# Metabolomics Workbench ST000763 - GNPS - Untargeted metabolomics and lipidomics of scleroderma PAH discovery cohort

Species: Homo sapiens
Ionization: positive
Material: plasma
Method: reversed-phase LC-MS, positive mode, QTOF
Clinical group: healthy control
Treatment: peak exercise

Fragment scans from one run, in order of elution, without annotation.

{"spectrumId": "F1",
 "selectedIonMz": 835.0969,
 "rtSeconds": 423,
 "mz": [146.983,184.074,629.546,630.548,651.530,652.533,747.607,775.524,776.527,812.637,835.093],
 "intensity": [1260,2567,1741,718,10000,4763,786,9569,6557,429,3764]}

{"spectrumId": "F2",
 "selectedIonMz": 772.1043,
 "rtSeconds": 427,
 "mz": [125.001,184.073,185.076,598.554,630.553,631.559,722.545,759.635,762.600,763.602,764.610,772.110],
 "intensity": [245,10000,821,242,1232,1473,544,1989,3298,1069,529,691]}

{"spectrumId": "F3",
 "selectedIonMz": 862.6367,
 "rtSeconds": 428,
 "mz": [184.073,679.561,761.591,762.601,763.604,789.614,802.545,802.618,803.552,804.647,845.606,845.646,862.628],
 "intensity": [1107,118,59,1544,2299,70,98,59,182,71,91,65,10000]}

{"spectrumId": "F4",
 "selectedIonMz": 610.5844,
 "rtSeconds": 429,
 "mz": [59.063,311.260,312.265,313.265,314.280,315.284,337.265,338.284,339.280,369.354,534.532,575.491,593.496,610.584],
 "intensity": [1077,148,260,558,242,149,154,232,232,465,243,2798,486,10000]}

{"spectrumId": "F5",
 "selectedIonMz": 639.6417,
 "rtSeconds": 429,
 "mz": [88.113,264.267,264.279,311.299,312.292,534.508,534.517,534.538,540.543,552.540,604.576,622.315,639.634],
 "intensity": [2150,252,72,234,782,205,102,1396,1338,1770,327,1160,10000]}

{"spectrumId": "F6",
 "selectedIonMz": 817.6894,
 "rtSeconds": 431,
 "mz": [184.074,465.344,628.611,634.609,758.526,758.593,759.569,759.635,789.609,799.665,811.571,811.603,812.605],
 "intensity": [10000,2961,415,955,724,2190,1957,7343,434,1025,398,446,420]}

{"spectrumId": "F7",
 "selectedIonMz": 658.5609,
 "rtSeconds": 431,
 "mz": [203.179,269.227,287.238,337.274,339.290,359.254,361.274,623.504,641.512],
 "intensity": [445,674,1057,10000,1100,208,1606,1686,4463]}

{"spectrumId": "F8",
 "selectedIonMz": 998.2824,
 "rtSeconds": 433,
 "mz": [281.049,341.019,355.070,371.100,429.091,445.121,503.107,793.659,811.658,811.684,921.615,963.264,981.639,998.288],
 "intensity": [648,1366,1650,1938,1791,1227,683,551,558,682,958,2008,903,10000]}

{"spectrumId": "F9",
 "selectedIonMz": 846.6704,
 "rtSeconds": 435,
 "mz": [184.073,788.615],
 "intensity": [2391,10000]}

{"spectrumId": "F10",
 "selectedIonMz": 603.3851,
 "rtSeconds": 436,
 "mz": [88.114,279.107],
 "intensity": [10000,2366]}

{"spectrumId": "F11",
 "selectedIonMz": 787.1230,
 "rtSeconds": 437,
 "mz": [125.000,184.074,185.077,768.647],
 "intensity": [287,10000,1382,267]}

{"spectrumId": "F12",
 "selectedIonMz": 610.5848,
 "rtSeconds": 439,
 "mz": [59.064,100.110,311.260,313.272,315.281,338.281,339.286,369.341,534.510,534.536,552.544,575.473,575.501,610.588],
 "intensity": [1350,218,307,173,405,160,320,167,251,294,204,130,1226,10000]}

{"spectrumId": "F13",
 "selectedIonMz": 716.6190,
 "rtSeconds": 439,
 "mz": [83.091,100.113,184.070,313.271,339.289,353.307,378.277,404.286,414.288,575.536,601.519,609.265,639.306,716.615],
 "intensity": [85,2153,96,100,1152,133,549,95,115,623,139,117,191,10000]}

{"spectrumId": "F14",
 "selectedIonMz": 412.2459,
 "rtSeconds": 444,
 "mz": [83.087,88.114,100.113,102.132,107.086,265.133,325.188,325.228,325.290,353.176,395.245,395.300,403.301,412.244],
 "intensity": [834,1864,9907,417,320,378,837,511,465,436,461,1282,466,10000]}

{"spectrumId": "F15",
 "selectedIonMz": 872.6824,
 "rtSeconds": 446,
 "mz": [184.073,814.631],
 "intensity": [1559,10000]}

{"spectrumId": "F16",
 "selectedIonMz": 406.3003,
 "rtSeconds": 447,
 "mz": [100.113,104.110,118.925,149.027,162.947,182.093,184.075,236.235,263.154,323.180,323.217,348.200,371.102,397.306],
 "intensity": [4173,2128,1517,2547,6211,1877,2830,3206,3383,2500,10000,1946,4018,6731]}

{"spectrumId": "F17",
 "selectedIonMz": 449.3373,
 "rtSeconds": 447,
 "mz": [59.063,222.017,350.341,366.163,366.217,410.306,419.311,419.822,449.335],
 "intensity": [5327,136,829,112,239,202,1223,154,10000]}

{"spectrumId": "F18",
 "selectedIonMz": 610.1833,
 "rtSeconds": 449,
 "mz": [147.065,221.084,267.000,281.051,311.259,326.966,339.290,355.071,400.985,415.037,489.055,575.502,577.125,610.184],
 "intensity": [208,981,846,1104,519,167,543,5293,563,371,212,1053,251,10000]}

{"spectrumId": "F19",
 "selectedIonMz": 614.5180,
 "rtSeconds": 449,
 "mz": [83.088,100.112,223.085,266.993,268.995,357.066,358.068,359.069,410.301,419.310,429.234,579.343,579.378,614.525],
 "intensity": [166,1812,198,199,149,575,459,467,151,170,206,160,373,10000]}

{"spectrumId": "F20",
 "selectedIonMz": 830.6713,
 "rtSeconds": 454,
 "mz": [168.148,184.073,185.076,359.254,387.291,647.493,650.620,668.626,689.583,770.595,771.494,772.619,812.669,830.670],
 "intensity": [59,1301,159,101,105,116,60,383,94,115,140,2253,63,10000]}

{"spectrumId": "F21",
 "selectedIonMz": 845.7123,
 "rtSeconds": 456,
 "mz": [184.073,787.668,845.718],
 "intensity": [1637,10000,2072]}

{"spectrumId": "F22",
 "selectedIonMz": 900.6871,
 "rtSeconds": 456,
 "mz": [184.073,602.356,813.683,842.654,900.678],
 "intensity": [1625,147,6484,352,10000]}

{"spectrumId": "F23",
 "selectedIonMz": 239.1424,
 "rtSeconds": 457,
 "mz": [84.082,105.036,110.024,127.052,150.053,152.078,154.088,155.044,155.090,163.078,170.085,197.094,197.143,239.139],
 "intensity": [1210,1217,1038,1190,646,1139,2130,1479,657,3225,1119,5146,1112,10000]}

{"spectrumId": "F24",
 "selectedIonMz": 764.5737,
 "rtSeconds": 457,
 "mz": [101.107,102.131,184.072,185.074,579.536,663.466],
 "intensity": [284,699,966,269,10000,364]}

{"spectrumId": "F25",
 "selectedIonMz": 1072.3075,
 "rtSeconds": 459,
 "mz": [266.995,281.055,355.072,371.089,371.108,429.087,445.112,445.126,503.086,503.118,667.165,835.664,1037.286,1072.303],
 "intensity": [383,908,1654,714,771,394,700,412,328,679,302,338,1493,10000]}

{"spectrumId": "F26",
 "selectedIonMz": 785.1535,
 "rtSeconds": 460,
 "mz": [124.995,184.074,643.586,760.564,767.631,782.583],
 "intensity": [334,10000,1137,206,1035,1740]}

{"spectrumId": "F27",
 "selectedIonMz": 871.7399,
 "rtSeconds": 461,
 "mz": [184.074,813.683,871.735],
 "intensity": [1466,10000,1698]}

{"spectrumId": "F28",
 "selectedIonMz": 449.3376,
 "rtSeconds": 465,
 "mz": [59.063,350.343,410.331,418.841,419.326,419.833,420.320,428.813,449.337],
 "intensity": [5728,1152,163,219,822,658,165,222,10000]}

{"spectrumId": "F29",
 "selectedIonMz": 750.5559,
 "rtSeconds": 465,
 "mz": [88.112,184.077,607.571,608.562,609.506,609.574,663.441],
 "intensity": [979,224,983,2094,224,10000,298]}

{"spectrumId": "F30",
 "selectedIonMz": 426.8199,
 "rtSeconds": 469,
 "mz": [86.094,91.047,102.133,118.918,162.947,163.953,222.023,243.130,262.246,262.259,417.312,417.816,417.837,426.824],
 "intensity": [134,92,194,157,1521,62,788,225,389,428,196,1488,295,10000]}

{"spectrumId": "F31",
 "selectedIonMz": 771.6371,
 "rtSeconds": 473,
 "mz": [184.073,262.254,612.606,630.616,710.592,753.627,771.630],
 "intensity": [339,241,1801,5645,329,1045,10000]}

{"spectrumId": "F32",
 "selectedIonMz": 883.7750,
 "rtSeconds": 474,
 "mz": [640.600,764.590,766.656,784.664,823.662,825.657,831.645],
 "intensity": [242,1093,534,222,10000,682,373]}

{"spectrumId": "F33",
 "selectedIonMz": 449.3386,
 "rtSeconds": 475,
 "mz": [59.063,162.950,350.344,411.315,411.343,419.783,420.321,420.348,428.801,449.338],
 "intensity": [6602,150,1186,1241,143,193,1840,217,195,10000]}

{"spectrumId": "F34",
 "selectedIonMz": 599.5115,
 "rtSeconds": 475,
 "mz": [59.064,313.265,564.500,599.509],
 "intensity": [1667,427,492,10000]}

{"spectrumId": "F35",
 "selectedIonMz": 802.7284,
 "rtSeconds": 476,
 "mz": [125.000,184.073,185.076,784.676,800.120],
 "intensity": [504,10000,3982,1793,849]}

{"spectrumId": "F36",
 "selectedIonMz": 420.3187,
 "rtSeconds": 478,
 "mz": [88.115,118.921,149.022,162.948,250.256,264.278,313.004,325.040,337.191,385.348,402.171,403.137,411.315,420.319],
 "intensity": [231,247,365,702,426,375,676,1008,237,240,245,445,1790,10000]}

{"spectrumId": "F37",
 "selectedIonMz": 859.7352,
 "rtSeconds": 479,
 "mz": [184.073,758.570,801.686],
 "intensity": [1850,448,10000]}

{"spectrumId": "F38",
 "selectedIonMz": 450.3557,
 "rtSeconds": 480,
 "mz": [59.064,60.068,60.084,88.115,149.023,222.025,351.209,351.334,367.203,391.280,411.319,420.320,420.836,450.349],
 "intensity": [4851,463,872,394,492,356,335,392,858,708,450,3706,459,10000]}

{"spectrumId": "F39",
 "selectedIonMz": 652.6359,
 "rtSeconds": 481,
 "mz": [59.063,337.272,355.280,355.321,535.523,553.579,575.492,576.584,617.543,634.612,634.634,643.523,650.497,652.629],
 "intensity": [464,201,365,309,583,300,480,634,1515,648,321,732,186,10000]}

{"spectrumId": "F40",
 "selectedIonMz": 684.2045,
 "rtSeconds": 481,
 "mz": [73.049,147.064,207.033,221.084,266.998,281.052,295.102,341.018,355.069,400.984,429.088,475.005,489.055,684.201],
 "intensity": [57,153,238,469,194,316,127,1879,1156,200,2825,77,79,10000]}

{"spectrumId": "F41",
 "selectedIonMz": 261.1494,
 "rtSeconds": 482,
 "mz": [98.976,99.979,99.994,140.000,141.007,141.039,158.997,159.033,159.997,160.035,177.072,201.068,220.057,242.978],
 "intensity": [10000,2198,637,4520,1134,2610,1453,803,2685,1880,1695,1462,1260,662]}

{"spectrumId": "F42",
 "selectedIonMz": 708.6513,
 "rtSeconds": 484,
 "mz": [88.078,88.113,89.115,262.250,495.262,591.590,593.516,603.590,607.386,609.606,621.600,663.448,667.247,708.643],
 "intensity": [755,6768,509,451,584,1351,541,3362,839,449,1618,1070,522,10000]}

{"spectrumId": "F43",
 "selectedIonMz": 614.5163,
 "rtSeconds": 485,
 "mz": [83.086,100.114,264.281,281.016,295.033,314.274,341.296,579.378,579.400,579.520,579.542,597.379,612.553,614.515],
 "intensity": [200,2152,283,120,245,253,234,496,191,586,302,174,196,10000]}

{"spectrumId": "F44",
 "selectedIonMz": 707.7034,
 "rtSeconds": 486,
 "mz": [88.114,184.077,262.249,590.589,590.612,592.570,602.568,602.593,608.593,608.622,620.579,630.544,648.624,707.693],
 "intensity": [1650,569,425,3079,510,1342,580,1224,1710,583,654,527,401,10000]}

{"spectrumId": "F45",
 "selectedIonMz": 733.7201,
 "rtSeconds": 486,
 "mz": [88.113,184.076,313.275,342.311,547.330,616.571,616.595,628.593,628.625,634.614,646.596,646.642,731.389,733.712],
 "intensity": [2048,1077,185,258,326,259,717,1946,568,921,905,531,283,10000]}

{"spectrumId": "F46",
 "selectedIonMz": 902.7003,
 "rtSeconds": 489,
 "mz": [184.073,815.698,844.678,902.699],
 "intensity": [1152,1807,148,10000]}

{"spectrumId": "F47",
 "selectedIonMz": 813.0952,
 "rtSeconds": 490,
 "mz": [184.073,185.081,631.625,650.634,779.618,786.575,787.668,788.593,788.635,788.670,809.610,809.662,810.621,810.668],
 "intensity": [10000,648,898,608,665,891,892,669,892,670,1808,565,1131,679]}

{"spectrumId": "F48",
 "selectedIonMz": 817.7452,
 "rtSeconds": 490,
 "mz": [125.000,184.073,185.076,186.078,799.698,815.093],
 "intensity": [331,10000,4648,1895,1288,499]}

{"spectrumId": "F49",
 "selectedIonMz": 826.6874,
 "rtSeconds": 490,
 "mz": [184.074,654.615,778.606,815.700,816.702,826.676],
 "intensity": [2375,1213,2472,10000,671,7524]}

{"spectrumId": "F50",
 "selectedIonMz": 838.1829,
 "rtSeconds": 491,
 "mz": [654.616,655.619,778.609,779.612,838.183],
 "intensity": [6507,3447,10000,7309,3116]}

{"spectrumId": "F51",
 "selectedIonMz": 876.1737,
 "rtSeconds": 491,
 "mz": [184.074,654.630,655.617,778.611,815.704,816.633,817.608,817.706,818.708,837.685,838.686,845.655,846.165,876.177],
 "intensity": [4009,440,450,1147,1284,1198,521,2267,493,3835,2155,500,3723,10000]}

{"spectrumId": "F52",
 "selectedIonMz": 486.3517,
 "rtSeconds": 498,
 "mz": [59.064,88.113,100.114,162.950,399.266,418.830,426.317,426.353,427.321,456.378],
 "intensity": [847,10000,601,1023,2000,1639,413,1654,828,2566]}

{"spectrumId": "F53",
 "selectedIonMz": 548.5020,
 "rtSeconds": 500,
 "mz": [88.111,107.049,149.058,163.111,167.069,205.120,219.175,419.352,475.414,531.477,531.510,548.500],
 "intensity": [260,1516,3904,504,2279,293,376,9512,10000,1700,373,9673]}

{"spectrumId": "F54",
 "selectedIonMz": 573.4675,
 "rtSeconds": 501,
 "mz": [59.062,313.279,430.379,483.325,538.519,556.518,573.466],
 "intensity": [2289,228,89,95,598,507,10000]}

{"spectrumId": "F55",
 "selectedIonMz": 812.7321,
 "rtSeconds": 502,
 "mz": [264.269,282.278,614.624,616.637,632.634,650.645,671.631,794.686],
 "intensity": [1855,209,1349,228,4688,735,232,10000]}

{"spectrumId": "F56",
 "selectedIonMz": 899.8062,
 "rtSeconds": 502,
 "mz": [264.264,614.619,632.628,671.629,792.613,794.657,794.688,812.616,812.688,839.702,840.602,841.719,851.719,881.696],
 "intensity": [1788,3896,2635,3257,2022,3164,10000,5929,9896,9716,7355,2432,2141,4044]}

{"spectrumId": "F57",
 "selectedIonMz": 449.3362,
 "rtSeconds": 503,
 "mz": [59.063,88.114,350.343,449.338],
 "intensity": [6895,288,1008,10000]}

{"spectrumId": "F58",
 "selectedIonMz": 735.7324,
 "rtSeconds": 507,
 "mz": [88.113,184.073,264.269,282.283,612.602,618.609,618.631,630.619,636.628,648.627,735.734],
 "intensity": [2744,60,365,62,124,60,99,2625,252,986,10000]}

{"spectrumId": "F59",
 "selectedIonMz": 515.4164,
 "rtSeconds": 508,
 "mz": [55.020,55.024,88.115,89.006,89.115,100.120,125.109,143.018,329.207,413.266,414.262,455.219,457.289,515.414],
 "intensity": [335,773,2229,993,426,301,2488,4241,3684,2446,306,3850,322,10000]}

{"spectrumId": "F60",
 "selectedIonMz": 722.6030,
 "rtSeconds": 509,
 "mz": [236.238,237.243,319.226,369.353,586.586,587.602,604.605,605.605,607.560,622.611,623.613,687.576,705.497,722.602],
 "intensity": [1405,898,553,8145,709,877,1792,10000,1993,751,4253,1456,726,8730]}
